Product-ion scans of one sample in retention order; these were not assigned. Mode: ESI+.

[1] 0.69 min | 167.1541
LARGE, > 33 %	84.960
MEDIUM, 8–33 %	102.971 / 120.981 / 167.154
SMALL, ≤ 8 %	120.081 / 121.084 / 125.986 / 128.019 / 143.997 / 146.030

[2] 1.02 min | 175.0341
LARGE, > 33 %	106.992 / 125.003 / 128.951 / 158.003 / 175.034
MEDIUM, 8–33 %	55.935 / 88.969 / 97.008 / 135.945 / 146.961 / 148.018 / 151.937 / 153.956 / 158.961
SMALL, ≤ 8 %	70.066 / 70.958 / 74.024 / 78.998 / 90.948 / 107.951 / 114.972 / 118.086 / 120.024 / 125.961 / 126.956 / 133.927 / 138.034 / 162.931

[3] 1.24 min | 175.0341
LARGE, > 33 %	106.992 / 125.003 / 128.951 / 146.961 / 158.003 / 175.034
MEDIUM, 8–33 %	55.935 / 72.081 / 88.969 / 97.008 / 107.951 / 125.961 / 133.927 / 135.945 / 151.937 / 153.956
SMALL, ≤ 8 %	50.915 / 57.958 / 62.982 / 63.944 / 67.891 / 78.998 / 90.948 / 114.905 / 114.971 / 126.955 / 129.091 / 130.100 / 134.003 / 144.966 / 146.060 / 148.018 / 158.961

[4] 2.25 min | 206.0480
LARGE, > 33 %	84.960
MEDIUM, 8–33 %	102.970 / 116.053 / 120.981 / 125.986 / 143.997 / 184.969
SMALL, ≤ 8 %	51.045 / 146.009 / 174.985

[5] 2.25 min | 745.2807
LARGE, > 33 %	279.137
MEDIUM, 8–33 %	232.985 / 234.079 / 280.139 / 486.343
SMALL, ≤ 8 %	56.945 / 63.004 / 63.966 / 70.078 / 72.064 / 491.023 / 597.406

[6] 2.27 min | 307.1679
LARGE, > 33 %	74.097
MEDIUM, 8–33 %	181.017 / 199.028 / 262.989 / 281.000
SMALL, ≤ 8 %	60.991 / 75.100 / 123.838 / 286.005

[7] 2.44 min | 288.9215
LARGE, > 33 %	90.977
MEDIUM, 8–33 %	164.920 / 220.934
SMALL, ≤ 8 %	52.898 / 52.949 / 71.041 / 87.970 / 98.098 / 126.074 / 131.120 / 203.223 / 234.999 / 237.908

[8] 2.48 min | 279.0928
LARGE, > 33 %	279.093
MEDIUM, 8–33 %	80.948 / 82.945 / 219.057
SMALL, ≤ 8 %	71.992 / 86.097 / 90.977 / 91.914 / 120.003 / 125.140 / 149.023 / 164.921 / 204.043 / 253.762 / 268.709 / 275.122

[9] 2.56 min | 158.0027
LARGE, > 33 %	97.008 / 106.992 / 113.964 / 125.003 / 128.951
MEDIUM, 8–33 %	55.935 / 72.081 / 72.938 / 78.998 / 88.969 / 90.948 / 90.977 / 107.951 / 131.974 / 135.945 / 146.961
SMALL, ≤ 8 %	70.066 / 70.959 / 73.946 / 98.097 / 105.935 / 111.969 / 114.092 / 114.972 / 125.961 / 130.008 / 149.985 / 153.956 / 158.003

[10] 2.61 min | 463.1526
LARGE, > 33 %	72.081
MEDIUM, 8–33 %	80.948 / 214.032
SMALL, ≤ 8 %	71.038 / 73.085 / 90.977 / 139.822 / 142.988 / 271.098 / 325.117 / 326.212

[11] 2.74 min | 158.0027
LARGE, > 33 %	97.008 / 106.992 / 113.964 / 125.002 / 128.951
MEDIUM, 8–33 %	55.935 / 72.081 / 72.938 / 78.997 / 90.948 / 90.977 / 107.951 / 131.974 / 135.945 / 146.961
SMALL, ≤ 8 %	70.066 / 70.958 / 73.945 / 88.969 / 95.086 / 98.097 / 105.935 / 111.969 / 114.092 / 115.979 / 125.961 / 130.008 / 141.138 / 141.958 / 148.018 / 149.984 / 153.956 / 158.003

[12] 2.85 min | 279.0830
LARGE, > 33 %	80.948 / 90.977 / 149.024 / 219.056 / 261.073
MEDIUM, 8–33 %	74.982 / 82.945 / 164.920 / 193.859 / 262.077

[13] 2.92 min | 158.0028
LARGE, > 33 %	97.008 / 106.992 / 113.964 / 125.003 / 128.951
MEDIUM, 8–33 %	55.935 / 72.081 / 72.938 / 78.998 / 90.948 / 90.977 / 131.974 / 135.945 / 146.961
SMALL, ≤ 8 %	70.066 / 70.958 / 88.969 / 98.097 / 107.951 / 111.969 / 112.076 / 115.979 / 125.961 / 130.008 / 141.959 / 148.018 / 149.985 / 153.956 / 158.002

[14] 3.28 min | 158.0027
LARGE, > 33 %	90.977 / 97.008 / 106.992 / 125.003
MEDIUM, 8–33 %	55.935 / 72.081 / 78.998 / 90.948 / 98.097 / 113.964 / 128.951 / 131.974 / 135.945 / 146.961
SMALL, ≤ 8 %	56.943 / 70.066 / 72.938 / 88.969 / 99.044 / 100.112 / 107.951 / 112.112 / 114.972 / 125.961 / 129.979 / 130.008 / 141.138 / 153.956 / 158.003

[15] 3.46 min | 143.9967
LARGE, > 33 %	84.960 / 100.112 / 114.115
MEDIUM, 8–33 %	72.081 / 102.971 / 103.956 / 120.024 / 121.966
SMALL, ≤ 8 %	55.055 / 56.966 / 58.066 / 62.930 / 85.077 / 97.008 / 98.060 / 98.097 / 101.116 / 115.119 / 120.981 / 122.019 / 128.143

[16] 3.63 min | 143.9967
LARGE, > 33 %	84.960 / 100.112 / 121.966
MEDIUM, 8–33 %	72.081 / 102.970 / 103.956 / 114.115 / 120.024
SMALL, ≤ 8 %	58.066 / 62.930 / 79.019 / 85.077 / 97.008 / 98.061 / 98.097 / 101.116 / 102.013 / 115.119 / 116.972 / 120.981 / 122.019

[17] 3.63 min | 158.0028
LARGE, > 33 %	90.977 / 97.008 / 106.992 / 125.003
MEDIUM, 8–33 %	55.935 / 72.081 / 72.938 / 78.998 / 98.097 / 113.964 / 128.951 / 131.974 / 135.945 / 146.961
SMALL, ≤ 8 %	56.943 / 70.066 / 74.976 / 86.097 / 88.969 / 90.948 / 97.065 / 100.112 / 107.951 / 111.968 / 112.967 / 115.123 / 121.020 / 125.961 / 136.946 / 148.018 / 149.985 / 153.956 / 158.003

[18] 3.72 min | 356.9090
LARGE, > 33 %	90.977 / 220.934
MEDIUM, 8–33 %	80.948 / 164.921 / 288.922
SMALL, ≤ 8 %	67.951 / 67.995 / 74.962 / 86.097 / 89.039 / 131.121 / 183.822 / 186.839 / 293.187 / 325.217 / 342.723 / 353.824

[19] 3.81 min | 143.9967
LARGE, > 33 %	84.960 / 100.112 / 121.966
MEDIUM, 8–33 %	72.081 / 102.971 / 103.956 / 114.115 / 120.024
SMALL, ≤ 8 %	58.066 / 62.930 / 79.018 / 85.076 / 88.024 / 97.008 / 98.060 / 98.097 / 102.013 / 115.119 / 120.981 / 122.019

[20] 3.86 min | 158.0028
LARGE, > 33 %	90.977 / 97.008 / 106.992 / 125.003
MEDIUM, 8–33 %	55.935 / 72.081 / 78.998 / 98.097 / 113.964 / 128.951 / 131.974 / 135.945
SMALL, ≤ 8 %	70.066 / 71.941 / 72.938 / 78.962 / 88.969 / 90.948 / 91.903 / 105.935 / 107.951 / 112.076 / 112.112 / 114.091 / 120.024 / 125.961 / 141.139 / 146.961 / 153.956 / 158.003

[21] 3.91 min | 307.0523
LARGE, > 33 %	307.052
MEDIUM, 8–33 %	263.063
SMALL, ≤ 8 %	68.978 / 70.890 / 71.099 / 81.070 / 202.149 / 249.060 / 264.066 / 270.790 / 281.134

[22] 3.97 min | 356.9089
LARGE, > 33 %	90.977 / 220.934
MEDIUM, 8–33 %	80.948 / 82.945 / 288.922
SMALL, ≤ 8 %	161.068 / 164.921 / 211.847 / 264.802 / 280.917 / 283.829 / 297.104 / 298.847 / 321.810

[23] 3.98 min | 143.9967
LARGE, > 33 %	84.960 / 100.112 / 121.966
MEDIUM, 8–33 %	72.081 / 102.971 / 103.956 / 114.115 / 120.024
SMALL, ≤ 8 %	55.055 / 58.066 / 62.930 / 79.019 / 85.077 / 97.008 / 98.061 / 98.097 / 101.116 / 116.972 / 120.981 / 122.020

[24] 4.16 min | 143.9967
LARGE, > 33 %	100.112 / 121.966
MEDIUM, 8–33 %	62.930 / 72.081 / 84.960 / 103.956 / 114.115
SMALL, ≤ 8 %	58.066 / 79.019 / 97.008 / 98.061 / 98.097 / 101.116 / 102.971 / 115.119 / 120.024 / 120.981 / 122.020

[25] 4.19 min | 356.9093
LARGE, > 33 %	90.977 / 220.934
MEDIUM, 8–33 %	80.948 / 82.945 / 288.921
SMALL, ≤ 8 %	95.936 / 96.922 / 188.849 / 224.283 / 305.208 / 321.874 / 326.142 / 340.964

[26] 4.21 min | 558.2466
LARGE, > 33 %	142.938
MEDIUM, 8–33 %	59.050 / 82.945 / 90.977 / 226.951 / 438.297
SMALL, ≤ 8 %	88.898 / 100.868 / 138.091 / 179.081 / 209.220 / 218.920 / 403.016 / 534.751 / 548.276

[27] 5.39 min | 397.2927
LARGE, > 33 %	80.948 / 397.292
MEDIUM, 8–33 %	64.978 / 71.086 / 74.097 / 85.102 / 90.977 / 122.984 / 261.843 / 270.277 / 274.247 / 379.313
SMALL, ≤ 8 %	57.071 / 111.018 / 243.986 / 251.191

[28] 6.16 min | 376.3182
LARGE, > 33 %	90.977 / 376.318
SMALL, ≤ 8 %	80.948 / 82.945 / 85.065 / 158.964 / 160.132 / 226.908 / 258.894 / 272.977 / 303.265 / 323.979

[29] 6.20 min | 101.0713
LARGE, > 33 %	59.061 / 60.045
SMALL, ≤ 8 %	56.966 / 61.040 / 74.097 / 101.071

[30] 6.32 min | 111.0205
LARGE, > 33 %	87.005 / 88.005 / 97.010
MEDIUM, 8–33 %	89.002 / 96.010 / 98.008
SMALL, ≤ 8 %	70.066 / 72.938 / 77.999 / 90.948

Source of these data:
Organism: Homo sapiens
MS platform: Q Exactive
Material: blood plasma
Study: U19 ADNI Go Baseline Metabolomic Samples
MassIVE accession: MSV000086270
